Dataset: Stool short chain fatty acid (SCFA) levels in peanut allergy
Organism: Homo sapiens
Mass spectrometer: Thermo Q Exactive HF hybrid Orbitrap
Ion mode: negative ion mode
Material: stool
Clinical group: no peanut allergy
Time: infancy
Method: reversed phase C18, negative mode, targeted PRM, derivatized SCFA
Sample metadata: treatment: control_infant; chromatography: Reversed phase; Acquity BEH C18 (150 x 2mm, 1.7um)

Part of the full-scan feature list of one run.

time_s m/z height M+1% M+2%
560 332.9954 7.9e3 - -
560 343.8941 6.5e3 - -
560 255.9221 5.3e3 - -
560 436.8781 1.0e4 - -
560 273.1712 6.2e3 - -
560 204.9366 6.2e3 - -
560 191.0710 6.0e3 - -
560 360.9696 5.9e3 - -
560 345.8647 5.9e3 - -
560 266.9105 5.1e3 - -
561 265.8514 1.2e4 - -
561 376.9044 6.5e3 - -
561 227.9668 5.3e3 - -
561 363.8893 5.3e3 - -
561 164.8355 7.5e3 - -
561 244.9398 6.6e3 - -
561 267.8872 5.8e3 - -
561 230.7664 5.6e3 - -
561 301.9186 2.2e4 - -
561 207.8365 2.1e4 - -
561 241.8826 1.4e4 - -
561 159.8861 1.2e4 - -
561 237.9247 9.3e3 - -
561 355.8559 6.4e3 - -
561 327.9217 2.0e4 - -
561 215.0097 1.7e4 - -
561 342.9481 1.2e4 - -
561 181.9170 8.2e3 - -
561 301.9347 6.5e3 - -
561 182.8996 5.9e3 - -
561 212.0199 5.9e3 - -
561 257.8195 5.5e3 - -
561 377.2737 5.2e3 - -
561 287.9131 5.1e3 - -
562 362.8762 2.0e4 - -
562 157.0863 8.3e3 - -
562 333.8954 6.9e3 - -
562 242.8767 5.1e3 - -
562 290.8739 4.9e3 - -
562 166.9073 1.4e4 - -
562 373.9058 7.4e3 - -
562 352.9199 6.5e3 - -
562 300.9196 5.4e3 - -
562 215.9301 2.0e4 - -
562 217.9281 2.0e4 - -
562 294.8856 7.4e3 - -
562 201.1130 7.0e3 - -
563 205.8395 2.1e4 - -
563 437.8490 1.1e4 - -
563 282.9501 1.0e4 - -
563 417.9258 5.8e3 - -
563 235.9910 1.5e4 - -
563 375.8441 1.4e4 - -
563 269.0857 9.1e3 - -
563 267.8483 8.9e3 - -
563 261.8927 8.8e3 - -
563 245.2295 8.5e3 - -
563 209.8336 7.8e3 - -
563 328.8950 5.4e3 - -
563 252.9037 5.0e3 - -
563 210.9298 6.8e3 - -
563 304.0580 6.6e3 - -
563 271.9023 6.1e3 - -
563 249.9194 5.8e3 - -
564 331.9330 2.4e4 - -
564 240.9289 2.4e4 - -
564 200.9329 8.5e3 - -
564 339.9118 6.7e3 - -
564 210.9369 6.3e3 - -
564 199.0585 4.8e3 - -
564 293.8853 1.9e4 - -
564 415.1128 1.4e4 - -
564 332.0775 1.1e4 - -
564 181.0160 9.7e3 - -
564 181.9264 6.3e3 - -
564 361.8729 1.9e4 - -
564 174.9955 1.4e4 - -
564 232.7641 6.4e3 - -
564 415.8673 6.2e3 - -
564 464.9555 5.2e3 - -
564 250.8877 5.1e3 - -
564 466.9531 4.8e3 - -
565 184.9183 2.2e4 - -
565 271.9213 1.9e4 - -
565 277.9146 1.6e4 - -
565 325.8627 8.1e3 - -
565 228.9029 7.2e3 - -
565 384.8630 6.5e3 - -
565 324.9086 6.2e3 - -
565 250.8843 5.9e3 - -
565 301.0310 5.2e3 - -
565 391.8887 4.9e3 - -
565 174.9150 1.9e4 - -
565 272.9546 5.5e3 - -
565 245.0930 5.5e3 - -
565 398.8873 4.9e3 - -
565 183.9127 4.9e3 - -
565 255.8224 5.9e3 - -
565 463.8967 5.8e3 - -
566 431.1328 1.2e4 - -
566 352.8727 5.7e3 - -
566 201.8948 5.0e3 - -
566 172.8674 1.3e4 - -
566 229.8744 8.5e3 - -
566 259.9197 6.9e3 - -
566 417.1176 5.9e3 - -
566 227.0926 5.5e3 - -
566 489.8304 5.5e3 - -
566 225.9156 5.3e3 - -
566 160.8413 2.4e4 - -
566 162.8384 2.1e4 - -
566 215.0098 1.9e4 - -
566 170.8703 1.8e4 - -
566 271.9250 8.5e3 - -
566 199.9360 7.9e3 - -
566 416.8475 5.5e3 - -
566 262.9120 1.9e4 - -
566 265.8903 1.5e4 - -
566 168.0020 1.3e4 - -
566 337.8896 1.2e4 - -
566 429.8603 7.8e3 - -
566 324.8593 7.7e3 - -
566 309.8569 7.5e3 - -
566 255.9221 7.4e3 - -
566 196.9436 7.0e3 - -
566 227.9243 6.5e3 - -
566 168.9055 6.4e3 - -
566 187.8606 5.3e3 - -
567 178.8149 2.3e4 - -
567 368.8902 2.0e4 - -
567 191.9314 1.7e4 - -
567 247.9239 1.6e4 - -
567 235.9909 1.5e4 - -
567 164.0459 1.0e4 - -
567 199.8993 9.8e3 - -
567 273.9189 8.3e3 - -
567 469.9137 5.2e3 - -
567 328.9042 2.2e4 - -
567 490.0975 9.5e3 - -
567 411.8944 8.5e3 - -
567 459.1282 5.8e3 - -
567 174.0015 5.7e3 - -
567 207.9843 5.4e3 - -
567 339.9120 6.4e3 - -
567 155.8734 5.6e3 - -
567 363.8765 5.5e3 - -
568 233.9469 1.5e4 - -
568 413.8900 1.3e4 - -
568 379.2346 8.4e3 - -
568 196.9216 6.0e3 - -
568 200.9193 5.8e3 - -
568 354.8963 5.8e3 - -
568 232.9982 5.1e3 - -
568 374.9071 2.0e4 - -
568 235.8605 1.1e4 - -
568 227.1288 7.9e3 - -
568 192.9323 6.7e3 - -
568 272.9446 6.2e3 - -
568 179.9807 5.2e3 - -
568 294.9537 1.1e4 - -
568 354.9579 5.4e3 - -
569 181.0501 5.5e3 - -
569 297.9012 2.4e4 - -
569 264.9348 1.4e4 - -
569 197.9399 1.3e4 - -
569 277.1846 1.0e4 - -
569 413.1223 7.7e3 - -
569 462.8794 1.2e4 - -
570 182.9208 2.5e4 - -
570 182.8962 1.6e4 - -
571 380.0516 2.8e4 - -
571 385.1228 2.2e4 - -
571 174.9967 2.5e4 - -
571 150.9821 2.4e4 - -
571 365.9852 2.6e4 - -
571 375.8785 1.9e4 - -
572 369.0814 2.8e4 - -
572 174.9139 2.5e4 - -
572 442.0046 1.8e4 - -
573 395.9091 2.2e4 - -
573 281.1375 1.4e4 - -
574 304.0918 1.4e4 - -
574 181.0157 1.1e4 - -
574 397.2214 8.9e3 - -
574 334.9119 7.0e3 - -
574 283.1347 6.9e3 - -
574 207.9843 5.8e3 - -
574 243.0108 5.3e3 - -
574 210.9281 4.9e3 - -
575 152.9247 6.2e3 - -
575 295.9056 5.6e3 - -
575 211.0974 5.6e3 - -
575 316.8878 5.3e3 - -
575 190.8879 4.8e3 - -
575 312.1368 9.0e3 - -
575 181.9264 6.0e3 - -
575 165.9312 5.9e3 - -
575 278.9714 5.8e3 - -
575 266.1310 7.6e3 - -
575 475.8606 5.6e3 - -
575 323.9097 5.4e3 - -
575 398.8874 5.1e3 - -
576 339.9116 7.2e3 - -
576 174.9153 1.6e4 - -
576 421.0911 6.6e3 - -
576 342.8254 5.3e3 - -
576 308.1567 1.5e4 - -
576 219.8625 6.5e3 - -
577 174.9967 1.9e4 - -
577 227.1288 1.1e4 - -
577 181.0159 9.4e3 - -
577 489.8718 6.1e3 - -
577 391.8887 5.8e3 - -
577 226.9003 5.8e3 - -
577 489.8303 5.1e3 - -
577 235.9906 1.5e4 - -
577 215.0097 2.2e4 - -
577 417.9258 6.8e3 - -
577 348.8598 5.4e3 - -
577 352.8727 5.0e3 - -
577 171.0194 5.0e3 - -
577 356.9414 5.0e3 - -
578 151.0393 1.4e4 - -
578 363.8764 6.8e3 - -
578 177.9517 5.9e3 - -
578 339.9119 7.3e3 - -
578 210.8838 5.6e3 - -
578 174.9143 1.9e4 - -
578 416.8476 5.6e3 - -
578 193.9318 4.9e3 - -
578 235.8628 1.3e4 - -
578 318.0623 8.3e3 - -
578 152.0345 5.1e3 - -
578 161.0349 5.0e3 - -
579 171.9802 1.3e4 - -
579 242.1762 7.0e3 - -
579 170.8327 6.5e3 - -
579 339.9119 6.0e3 - -
579 482.8782 5.0e3 - -
579 239.1889 8.5e3 - -
579 495.8468 6.6e3 - -
579 328.8950 6.0e3 - -
579 214.0185 5.6e3 - -
579 192.0410 5.4e3 - -
579 234.7616 5.3e3 - -
579 321.9430 5.0e3 - -
579 169.0864 5.8e3 - -
579 168.9197 5.7e3 - -
579 354.8963 5.1e3 - -
580 174.9966 2.0e4 - -
580 235.9905 1.4e4 - -
580 438.2798 1.4e4 - -
580 498.2908 6.2e3 - -
580 259.0686 5.6e3 - -
581 316.8878 5.2e3 - -
581 197.0428 4.9e3 - -
581 309.0999 5.1e3 - -
581 259.9196 6.8e3 - -
581 239.0568 5.8e3 - -
582 174.9143 2.1e4 - -
582 235.8617 1.5e4 - -
582 180.9293 9.9e3 - -
582 381.0887 8.6e3 - -
582 242.8764 5.5e3 - -
582 207.8778 5.5e3 - -
582 171.0194 4.9e3 - -
582 476.1100 2.3e4 18 33
582 339.9117 6.1e3 - -
582 327.1641 5.0e3 - -
582 212.0199 5.8e3 - -
582 174.9976 1.6e4 - -
582 235.9920 1.1e4 - -
582 181.0169 8.5e3 - -
582 276.9226 5.7e3 - -
582 210.9291 5.4e3 - -
582 489.8305 5.0e3 - -
583 315.0742 1.6e4 - -
583 339.9120 8.0e3 - -
583 447.9101 5.6e3 - -
583 165.9312 5.8e3 - -
584 222.0884 6.7e3 - -
584 464.8793 5.4e3 - -
584 431.2295 6.0e3 - -
584 171.0194 4.9e3 - -
585 255.0374 8.4e3 - -
585 345.0958 7.2e3 - -
586 235.8637 8.2e3 - -
586 243.0108 5.0e3 - -
586 174.9960 1.9e4 - -
586 235.9899 1.4e4 - -
586 426.1429 1.0e4 - -
586 181.0155 9.9e3 - -
586 416.1140 8.3e3 - -
586 380.1371 8.0e3 - -
586 225.9156 5.5e3 - -
586 234.1582 5.2e3 - -
587 443.1330 1.1e4 - -
587 354.9579 5.9e3 - -
587 326.8549 5.7e3 - -
587 285.0482 1.7e4 - -
587 339.9122 8.1e3 - -
587 258.0290 8.0e3 - -
587 226.9003 5.0e3 - -
588 189.0165 5.0e3 - -
588 168.9055 6.2e3 - -
588 284.9324 5.8e3 - -
588 230.9000 5.1e3 - -
589 277.1846 2.0e4 18 -
589 475.2686 1.7e4 33 -
589 366.8879 6.6e3 - -
589 193.9318 5.1e3 - -
589 241.8922 7.1e3 - -
589 227.9668 4.9e3 - -
590 197.9399 9.2e3 - -
590 389.8924 5.0e3 - -
590 234.9764 7.3e3 - -
590 295.9057 5.0e3 - -
590 207.8779 5.1e3 - -
590 242.8766 4.9e3 - -
590 235.8620 1.4e4 - -
590 183.9127 5.1e3 - -
591 180.8129 7.2e3 - -
591 180.8123 7.5e3 - -
591 266.9104 5.2e3 - -
591 173.9257 5.5e3 - -
591 247.9627 5.5e3 - -
592 283.9473 5.8e3 - -
592 284.9324 5.5e3 - -
592 265.9111 4.9e3 - -
592 199.8993 7.9e3 - -
592 366.9313 7.4e3 - -
592 404.9829 6.6e3 - -
592 368.9776 6.4e3 - -
592 200.9193 5.5e3 - -
592 369.9853 4.9e3 - -
592 384.0821 2.5e4 14 -
592 366.9796 8.7e3 - -
592 350.0152 5.0e3 - -
593 354.1214 1.6e4 - -
593 271.0863 1.6e4 - -
593 482.9993 6.1e3 - -
593 348.8597 6.0e3 - -
593 194.9664 5.2e3 - -
593 394.9765 1.9e4 - -
593 415.0119 6.0e3 - -
593 367.9876 6.0e3 - -
593 394.9540 5.5e3 - -
593 243.0110 5.0e3 - -
593 174.9968 1.9e4 - -
593 235.9909 1.4e4 - -
593 181.0161 9.7e3 - -
593 316.0944 7.6e3 - -
593 202.9607 5.3e3 - -
594 226.9696 6.5e3 - -
594 289.8907 5.1e3 - -
594 181.9371 4.9e3 - -
594 300.9746 5.5e3 - -
594 272.9546 5.3e3 - -
595 174.9137 1.8e4 - -
595 235.8606 1.2e4 - -
595 211.0974 5.0e3 - -
595 398.8873 5.9e3 - -
595 489.8304 4.9e3 - -
596 431.2295 5.7e3 - -
596 339.9120 9.7e3 - -
596 188.9509 6.1e3 - -
596 356.9414 5.6e3 - -
596 234.1582 4.9e3 - -
596 174.9154 1.7e4 - -
596 226.0292 1.2e4 - -
596 165.9311 5.1e3 - -
596 362.9416 4.9e3 - -
597 227.9243 5.7e3 - -
597 207.9845 5.4e3 - -
597 323.9280 5.2e3 - -
597 241.1446 5.0e3 - -
597 352.8727 4.9e3 - -
597 188.9510 1.8e4 - -
597 165.9314 5.9e3 - -
597 415.8674 5.8e3 - -
597 226.9005 4.9e3 - -
597 171.0194 4.8e3 - -
598 339.9118 6.5e3 - -
598 174.9141 1.9e4 - -
598 336.1763 1.4e4 - -
598 331.0802 1.2e4 - -
599 235.8616 1.3e4 - -
599 267.8871 5.2e3 - -
599 410.8787 5.0e3 - -
599 251.1266 1.2e4 - -
599 180.8129 6.3e3 - -
599 156.8946 4.9e3 - -
599 339.9122 7.4e3 - -
600 281.0684 8.9e3 - -
600 417.9258 5.0e3 - -
600 241.1447 4.9e3 - -
600 201.8948 4.8e3 - -
600 174.9970 1.9e4 - -
600 235.9911 1.4e4 - -
600 181.0163 9.5e3 - -
